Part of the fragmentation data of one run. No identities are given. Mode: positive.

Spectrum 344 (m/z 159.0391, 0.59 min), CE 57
81.0175  100; 79.0217  98; 65.9941  23; 63.9984  21; 63.0070  7; 61.0113  8

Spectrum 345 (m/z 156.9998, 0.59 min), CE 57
79.0217  100; 63.9983  22; 61.0112  6

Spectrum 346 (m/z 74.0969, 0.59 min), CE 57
74.0970  100; 57.0705  2; 56.0501  1

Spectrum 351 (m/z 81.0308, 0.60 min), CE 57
65.9941  100; 64.0149  7; 63.0070  22

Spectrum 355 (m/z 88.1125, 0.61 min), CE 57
88.1126  100; 70.0658  12

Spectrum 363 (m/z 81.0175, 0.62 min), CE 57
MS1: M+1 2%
81.0175  92; 65.9941  100; 64.0149  8; 63.0071  23

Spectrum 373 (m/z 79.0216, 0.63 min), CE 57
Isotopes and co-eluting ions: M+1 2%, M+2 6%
79.0217  86; 63.9983  100; 62.9905  4; 62.0191  7; 61.0112  22

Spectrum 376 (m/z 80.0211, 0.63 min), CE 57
80.0210  39; 65.0017  87; 64.9977  67; 63.9983  100; 63.0224  13; 63.0184  5; 62.0146  40; 62.0106  15

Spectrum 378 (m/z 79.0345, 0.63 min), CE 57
63.9983  100; 62.0191  7; 61.0112  23

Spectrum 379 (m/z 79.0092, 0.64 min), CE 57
63.9983  100; 62.0191  7; 61.0112  24

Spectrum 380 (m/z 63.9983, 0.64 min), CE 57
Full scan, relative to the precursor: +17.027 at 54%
63.9983  100; 59.9670  10; 52.6646  3

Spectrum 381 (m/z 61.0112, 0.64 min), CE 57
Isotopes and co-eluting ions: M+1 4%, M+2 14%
61.0113  100; 56.8977  1

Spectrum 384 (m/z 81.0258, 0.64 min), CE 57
65.9941  100; 64.0148  7; 63.0070  23

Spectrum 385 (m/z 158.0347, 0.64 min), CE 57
80.0251  64; 80.0209  20; 79.0218  100; 65.0017  5; 63.9984  27; 61.0112  5

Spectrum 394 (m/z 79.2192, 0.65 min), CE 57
63.9983  100; 62.0191  7; 61.0112  22

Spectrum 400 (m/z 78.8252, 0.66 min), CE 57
63.9983  100; 62.9905  4; 62.0191  7; 61.0113  23

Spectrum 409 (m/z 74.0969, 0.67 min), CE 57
74.0970  100; 57.0705  1; 56.0501  2

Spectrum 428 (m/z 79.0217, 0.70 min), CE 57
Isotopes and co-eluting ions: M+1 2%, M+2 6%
79.0217  89; 63.9983  100; 62.0191  7; 61.0113  23

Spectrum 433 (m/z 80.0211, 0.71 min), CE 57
80.0210  40; 65.0017  86; 64.9977  68; 63.9983  100; 63.0224  13; 63.0185  5; 62.0146  42; 62.0107  16

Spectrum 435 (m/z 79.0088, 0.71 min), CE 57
63.9983  100; 62.0191  7; 61.0113  22

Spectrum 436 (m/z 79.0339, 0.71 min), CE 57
63.9983  100; 62.0191  7; 61.0113  22

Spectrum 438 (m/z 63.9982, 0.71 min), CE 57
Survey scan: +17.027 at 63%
63.9983  100; 59.9670  7; 59.0462  1; 56.3163  2

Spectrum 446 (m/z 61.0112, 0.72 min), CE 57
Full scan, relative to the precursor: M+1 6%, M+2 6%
61.0113  100; 53.9123  1

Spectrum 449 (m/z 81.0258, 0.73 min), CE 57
65.9941  100; 64.0149  8; 63.0070  24

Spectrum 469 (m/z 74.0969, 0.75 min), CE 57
74.0970  100; 57.0705  1; 56.0501  1

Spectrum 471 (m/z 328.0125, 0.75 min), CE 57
297.0790  9; 271.0634  100; 228.0210  5; 193.0524  37; 164.0496  14; 84.0813  12

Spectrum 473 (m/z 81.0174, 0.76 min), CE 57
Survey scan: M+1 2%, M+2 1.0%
81.0175  100; 65.9941  99; 64.0148  7; 63.0070  23

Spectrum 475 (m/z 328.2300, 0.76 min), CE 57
297.0789  10; 271.0634  100; 228.0212  5; 193.0524  33; 164.0494  11; 84.0812  13

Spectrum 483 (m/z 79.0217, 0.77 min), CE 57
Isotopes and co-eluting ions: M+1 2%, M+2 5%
79.0217  88; 63.9983  100; 62.0191  7; 61.0112  22

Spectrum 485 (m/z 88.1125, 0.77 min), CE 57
88.1126  100; 71.0496  7; 70.0659  6

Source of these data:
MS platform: Thermo Q Exactive HF hybrid Orbitrap
Preparation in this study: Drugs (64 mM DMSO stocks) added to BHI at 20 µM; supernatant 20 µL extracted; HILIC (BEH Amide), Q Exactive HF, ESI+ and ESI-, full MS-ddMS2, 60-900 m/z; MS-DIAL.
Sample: material: bacterial growth medium; medium: Brain Heart Infusion; run type: medium control; dose: 20 µM; treatment: Loxapinesuccinate
Data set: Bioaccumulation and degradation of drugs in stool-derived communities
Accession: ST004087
